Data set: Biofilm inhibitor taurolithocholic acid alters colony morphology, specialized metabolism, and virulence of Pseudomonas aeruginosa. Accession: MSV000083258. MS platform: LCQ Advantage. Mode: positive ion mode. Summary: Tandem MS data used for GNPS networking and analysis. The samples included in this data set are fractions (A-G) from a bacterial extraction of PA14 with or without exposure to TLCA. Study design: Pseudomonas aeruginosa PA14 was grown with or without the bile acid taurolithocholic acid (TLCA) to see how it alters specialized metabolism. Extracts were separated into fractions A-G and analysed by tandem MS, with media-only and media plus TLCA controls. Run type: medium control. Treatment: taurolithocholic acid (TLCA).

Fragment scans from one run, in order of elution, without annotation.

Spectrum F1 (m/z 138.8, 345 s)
> 60 %	120.9
25–60 %	124.6
5–25 %	67.9 81.0 123.5 138.9

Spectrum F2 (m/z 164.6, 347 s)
> 60 %	149.7
25–60 %	131.7 132.7 150.6
5–25 %	89.8 120.0 133.7 136.0 146.8
≤ 5 %	113.2

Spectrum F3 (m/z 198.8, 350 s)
> 60 %	181.0 184.6
25–60 %	162.7 166.6
5–25 %	110.8 113.8 124.6 131.7 134.8 148.8 153.2 163.8 165.6 168.8 170.9
≤ 5 %	140.8 168.0

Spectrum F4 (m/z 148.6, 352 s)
> 60 %	116.8 134.5
25–60 %	73.6 116.2 130.8
5–25 %	84.7 102.6 106.0 106.7 129.8 138.7
≤ 5 %	148.8

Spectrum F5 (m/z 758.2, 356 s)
> 60 %	524.1
25–60 %	740.3
5–25 %	295.6 298.7 340.1 356.9 358.5 373.1 395.9 410.7 455.1 477.8 530.2 538.3 556.0 573.9 591.0 621.4 638.9 671.4 695.9 709.7
≤ 5 %	322.1 411.5 493.7 620.5

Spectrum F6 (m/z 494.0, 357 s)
> 60 %	411.8 447.2
25–60 %	288.6 305.7 328.6 369.0 406.3 410.9 452.0 461.2 462.9 465.2 490.6
5–25 %	268.4 294.8 297.7 310.5 347.1 365.0 365.7 376.0 379.3 381.8 395.8 448.0 457.3 474.6 492.4

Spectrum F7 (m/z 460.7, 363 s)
> 60 %	407.1 415.4
25–60 %	339.3 345.6 373.6 385.0 412.5 431.3 447.8
5–25 %	341.7 425.6 432.6 442.9
≤ 5 %	442.2

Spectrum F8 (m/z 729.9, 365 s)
> 60 %	567.9
25–60 %	416.0 484.4 579.0 596.2 706.7 711.2
5–25 %	314.1 416.6 482.7 498.1 515.5 584.9 614.3 640.8 682.1 712.1 720.8
≤ 5 %	501.1

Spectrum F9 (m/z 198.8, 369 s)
> 60 %	180.9
25–60 %	166.6 170.8
5–25 %	82.9 105.0 121.0 124.9 138.6 149.0 152.6 154.3 163.0 165.5 169.3
≤ 5 %	131.9 144.8 183.9

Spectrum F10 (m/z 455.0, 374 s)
> 60 %	214.8 425.8 445.0
25–60 %	393.0 426.7 428.3 436.8
5–25 %	168.9 192.0 234.8 235.7 243.8 277.2 303.2 337.9 340.4 350.9 352.1 401.3 408.1 418.8 455.2
≤ 5 %	410.2

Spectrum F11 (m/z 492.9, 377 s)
> 60 %	393.7
25–60 %	411.3 425.3 429.1 434.6 446.9 464.8 477.6
5–25 %	267.6 344.7 347.4 361.9 365.9 372.9 387.4 391.7 400.8 403.6 407.0 408.1 408.8 419.8 423.0 456.6 471.9 489.6 491.0
≤ 5 %	380.7

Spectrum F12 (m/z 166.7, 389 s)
> 60 %	134.7 152.6
25–60 %	84.8 119.8 148.8 151.6 166.5
5–25 %	107.0 120.5 121.2 123.2 137.8
≤ 5 %	133.0

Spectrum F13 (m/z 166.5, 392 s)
> 60 %	134.6 148.4 152.7
25–60 %	151.6
5–25 %	104.8 106.9 108.8 120.0 130.8 137.6 139.2 149.0 166.8
≤ 5 %	117.8

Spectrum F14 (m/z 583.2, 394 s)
> 60 %	375.2 534.1
25–60 %	237.1 376.0 490.1
5–25 %	253.2 302.4 304.1 329.0 356.1 404.9 437.5 453.2 465.0 469.3 513.8 539.9 556.3 561.1 565.1 568.2
≤ 5 %	338.0 347.2 357.5 409.0 410.4 546.1

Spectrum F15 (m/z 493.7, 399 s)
> 60 %	475.3
25–60 %	334.2 365.0 412.3 420.4 436.6 460.1 465.7 477.4 478.8
5–25 %	315.9 320.6 366.4 377.1 378.2 393.7 406.0 414.7 421.4 424.8 428.5 437.9 452.9

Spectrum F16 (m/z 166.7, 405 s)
> 60 %	152.6
25–60 %	119.9 134.8
5–25 %	104.7 120.6 124.7 130.8 133.8 147.5 148.8 151.8 166.8
≤ 5 %	128.8

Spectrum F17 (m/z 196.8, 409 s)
> 60 %	163.7
25–60 %	181.4
5–25 %	164.7 178.7
≤ 5 %	122.6 137.0 162.9 182.6 196.4

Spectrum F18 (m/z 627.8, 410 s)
> 60 %	270.0
25–60 %	395.7 456.0 465.4 480.1 502.1 529.9 553.7 599.9 610.2 611.3
5–25 %	326.6 332.4 393.8 410.0 424.0 439.1 443.9 464.6 536.2 567.8 581.9 592.2 609.2
≤ 5 %	546.8

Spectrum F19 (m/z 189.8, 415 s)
> 60 %	189.9
25–60 %	162.0
5–25 %	121.9 132.1 147.0 171.7 172.7
≤ 5 %	106.8 152.8 156.8 179.8 186.6

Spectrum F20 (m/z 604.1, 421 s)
> 60 %	489.0
5–25 %	196.7 277.1 292.9 325.9 346.8 360.1 416.0 441.2 446.1 460.8 470.3 510.7 586.3 587.1
≤ 5 %	228.8 287.7 425.9 440.4 471.2 499.9

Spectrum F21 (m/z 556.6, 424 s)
> 60 %	520.1 534.1 538.7
25–60 %	202.4 267.8 410.9 440.5 490.6 511.8 522.4 548.0
5–25 %	209.8 258.2 269.8 295.0 296.2 370.0 379.5 422.9 452.5 455.9 475.2 483.2 486.0 513.7 525.1 539.4 541.9

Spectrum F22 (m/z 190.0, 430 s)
> 60 %	190.0
25–60 %	162.0 172.8
5–25 %	128.8 163.4 171.9 177.5

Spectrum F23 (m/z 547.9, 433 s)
> 60 %	389.5 459.0
25–60 %	198.1 245.1 246.0 253.3 312.8 344.0 349.0 361.4 372.6 401.6 409.0 425.7 427.7 465.9 470.7 474.0 482.6 493.7 517.0 525.2 528.9
5–25 %	209.9 226.0 490.1 499.0 510.4

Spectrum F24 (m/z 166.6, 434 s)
> 60 %	148.7 152.6
25–60 %	134.7
5–25 %	56.6 84.8 104.9 119.9 120.9 138.9 166.7
≤ 5 %	109.2 130.5

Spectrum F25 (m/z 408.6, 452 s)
> 60 %	305.2 355.9 360.8 369.1
25–60 %	328.1 359.7
5–25 %	181.0 181.9 199.2 202.6 226.8 233.0 250.9 260.7 296.2 329.0 353.0 357.0 361.6 377.5 378.8 381.8 391.2 394.6 404.8
≤ 5 %	247.6 347.2 397.7

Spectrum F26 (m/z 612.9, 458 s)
> 60 %	594.7 603.2 604.7
25–60 %	235.2 253.0 284.7 334.8 369.9 373.8 423.0 466.4 481.2 490.1 494.0 495.1 511.9 535.0 547.5 554.7 563.8 593.1 608.9 610.2
5–25 %	355.8 367.1 425.9 468.6 569.2

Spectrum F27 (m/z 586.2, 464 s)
> 60 %	342.1
25–60 %	226.9
5–25 %	244.7 350.1 470.9 488.9 514.9 562.9 568.2
≤ 5 %	310.7 313.8 345.1 541.9 569.3 583.5 586.6

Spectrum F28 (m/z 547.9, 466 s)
> 60 %	429.9
25–60 %	412.2 413.0 513.0 530.1
5–25 %	244.0 282.7 284.0 285.9 402.0 425.2 430.9 431.7 466.1 466.9 470.4 483.1 484.1 484.9 494.9 500.6 512.1 528.8 531.1
≤ 5 %	360.7 395.9 457.7 490.7

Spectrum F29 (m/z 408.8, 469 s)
> 60 %	360.3
25–60 %	369.1 397.2
5–25 %	226.9 262.6 279.1 305.0 305.8 347.1 355.6 356.8 361.2 366.0 369.7 388.0 390.9 396.4 405.0
≤ 5 %	129.9 138.7 277.0 279.9 319.8 364.1 372.1 386.4 387.2 392.3

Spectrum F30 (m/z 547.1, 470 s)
> 60 %	412.2 430.1
25–60 %	412.9 484.1 511.9 530.1
5–25 %	169.7 197.3 282.8 284.9 300.9 301.8 319.0 325.8 361.0 385.0 386.1 395.0 431.0 447.8 459.7 466.0 467.0 482.3 494.9 512.8 525.0 528.9

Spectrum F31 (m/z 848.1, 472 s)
> 60 %	602.3 634.3 725.5 829.3
25–60 %	339.6 384.2 559.1 599.1 668.4 669.5 773.5 785.3 808.3
5–25 %	413.8 423.7 517.1 594.3 662.3 676.3 679.9 681.9 727.1 740.0 758.2 761.3 791.5 830.0
≤ 5 %	605.0

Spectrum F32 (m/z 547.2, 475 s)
> 60 %	429.9
25–60 %	411.9 413.0 466.0 484.1 529.9
5–25 %	228.0 244.1 244.8 283.0 283.8 302.0 319.0 394.8 430.9 451.3 467.1 483.3 484.9 494.9 511.9 512.9 515.9 528.4
≤ 5 %	432.4 481.2 502.2 539.1

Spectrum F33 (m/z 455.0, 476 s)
> 60 %	228.9 246.9
25–60 %	337.9 409.0
5–25 %	182.8 200.9 209.2 418.9 427.3 430.6 437.1 445.1
≤ 5 %	210.9 320.6 337.0 432.1

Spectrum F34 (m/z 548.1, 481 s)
> 60 %	430.0 530.0
25–60 %	412.9 431.0
5–25 %	213.9 225.6 282.9 283.9 342.9 360.8 394.8 401.9 412.0 414.0 466.9 483.1 484.0 484.9 494.2 495.1 502.4 503.4 511.9 513.0 513.9 528.9 531.1 539.0

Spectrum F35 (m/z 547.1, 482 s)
> 60 %	413.1 430.0
25–60 %	411.9 483.9 512.0 530.0
5–25 %	209.9 213.0 214.4 282.9 301.9 319.2 343.8 352.8 401.1 419.1 419.8 431.0 432.4 452.1 466.1 467.0 484.7 485.9 499.1 502.1 513.0 531.1

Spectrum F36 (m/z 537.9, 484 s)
> 60 %	326.0 525.0
25–60 %	290.8 350.0 364.8 391.0 392.9 398.1 410.5 416.4 452.0 474.8 493.4 501.8 511.4 516.3 518.4 520.2
5–25 %	337.2 345.8 355.9 422.5 436.1 440.8 465.1 476.1 491.8 522.1

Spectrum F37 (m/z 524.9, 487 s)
> 60 %	243.9
5–25 %	226.0 226.9 357.0 379.0 483.5 506.9 508.1
≤ 5 %	201.8 281.6 311.9 337.0 377.1 436.1 468.2 476.8 482.6 493.3 496.7 502.2 505.9

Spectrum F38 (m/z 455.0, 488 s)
> 60 %	228.9 246.9 338.0
25–60 %	182.8 409.0
5–25 %	373.1 407.6 412.6 437.0
≤ 5 %	230.0 243.3 244.9 306.9 440.2

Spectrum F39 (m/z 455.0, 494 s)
> 60 %	228.9
25–60 %	182.9 246.8 337.9 409.0
5–25 %	211.0 350.6 411.0 425.0 426.6 437.0
≤ 5 %	154.9 196.8 208.8 222.8 260.8 272.3 309.4 324.9 364.8 372.6 403.5 410.1 416.4 424.3

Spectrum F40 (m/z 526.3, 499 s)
> 60 %	244.0
5–25 %	146.8 227.0 245.0 357.1 358.0 379.1 506.8 507.9
≤ 5 %	223.5 337.4 351.8 397.9 425.0 452.1 461.8 480.2 480.8 501.0 509.1

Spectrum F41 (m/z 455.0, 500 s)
> 60 %	246.9 409.1
25–60 %	182.9 228.9 338.0 437.0
5–25 %	208.5 210.9 220.6 303.3 315.6 344.1 375.5 392.2 400.5 405.4 418.0 418.6 424.0 426.9 433.9
≤ 5 %	137.8 200.9 241.7 356.6 410.9 419.2

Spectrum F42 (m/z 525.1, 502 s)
> 60 %	244.0
5–25 %	356.9 379.0 507.0 508.1
≤ 5 %	226.2 227.1 250.7 342.0 386.6 396.0 478.6

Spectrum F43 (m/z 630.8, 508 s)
> 60 %	531.1 621.6 623.3
25–60 %	183.3 213.1 292.4 302.0 489.0 556.0 581.0 586.2 599.0 611.8 614.0
5–25 %	202.1 298.7 381.1 415.0 502.3 513.0 514.5 541.5 559.4 570.0 578.1
≤ 5 %	611.1

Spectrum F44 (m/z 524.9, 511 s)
> 60 %	244.0
5–25 %	146.9 356.9 506.9
≤ 5 %	227.1 243.2 378.8 480.3 481.0 487.3 507.6

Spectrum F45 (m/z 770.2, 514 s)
> 60 %	526.1
25–60 %	501.0 572.5 668.0
5–25 %	287.9 349.5 373.0 412.9 417.8 422.8 426.3 457.1 508.9 523.9 570.0 584.1 592.8 596.2 620.8 636.0 653.2 679.0 696.7 706.5 717.7 748.2 751.2 760.6

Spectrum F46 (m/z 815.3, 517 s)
> 60 %	589.1 721.4
25–60 %	415.1 462.7 504.1 540.2 606.9 654.2 663.2 668.3 797.3
5–25 %	354.1 380.7 384.7 428.0 431.9 480.1 509.0 548.2 571.4 605.2 674.2 719.3 735.2 739.3 741.2 752.6 757.2

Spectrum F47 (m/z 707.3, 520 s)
> 60 %	663.3 689.1
25–60 %	600.1 643.0 653.1 689.7
5–25 %	275.9 446.0 471.4 513.9 568.6 597.3 643.9 644.7 662.6 686.9
≤ 5 %	694.6

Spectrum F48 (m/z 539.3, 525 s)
> 60 %	473.7 521.1
25–60 %	441.0 496.1 501.7 508.4
5–25 %	151.1 275.2 284.7 315.0 348.1 353.3 391.6 412.0 422.9 425.9 429.4 441.9 442.7 456.0 477.2 488.7 491.8 493.0 500.0 504.0 511.1 529.6

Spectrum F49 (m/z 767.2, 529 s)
> 60 %	635.0
5–25 %	289.9 324.0 436.9 489.3 522.0 552.1 569.1 569.7 588.9 590.8 601.6 606.9 623.2 634.3 636.0 652.9 701.3 705.4 730.1 749.1
≤ 5 %	340.2 341.2 494.1 574.5 628.2 651.9 750.1

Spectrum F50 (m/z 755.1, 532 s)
> 60 %	430.7 631.8 688.1 712.1 717.8 729.2 737.3
25–60 %	215.9 351.1 355.8 413.0 527.7 568.8 624.2 694.1 702.6 708.6 716.0 736.4
5–25 %	348.5 462.9 499.0 574.6 592.1 593.8 600.0 641.2 664.5

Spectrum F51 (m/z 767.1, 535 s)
> 60 %	634.9
25–60 %	569.3
5–25 %	323.8 358.6 437.0 521.6 528.4 540.3 602.0 606.4 607.0 616.9 646.6 700.0 710.0 721.9 738.3 750.5
≤ 5 %	298.1 429.1 523.0 539.0 586.2 620.5 668.1 724.5 748.0 749.3
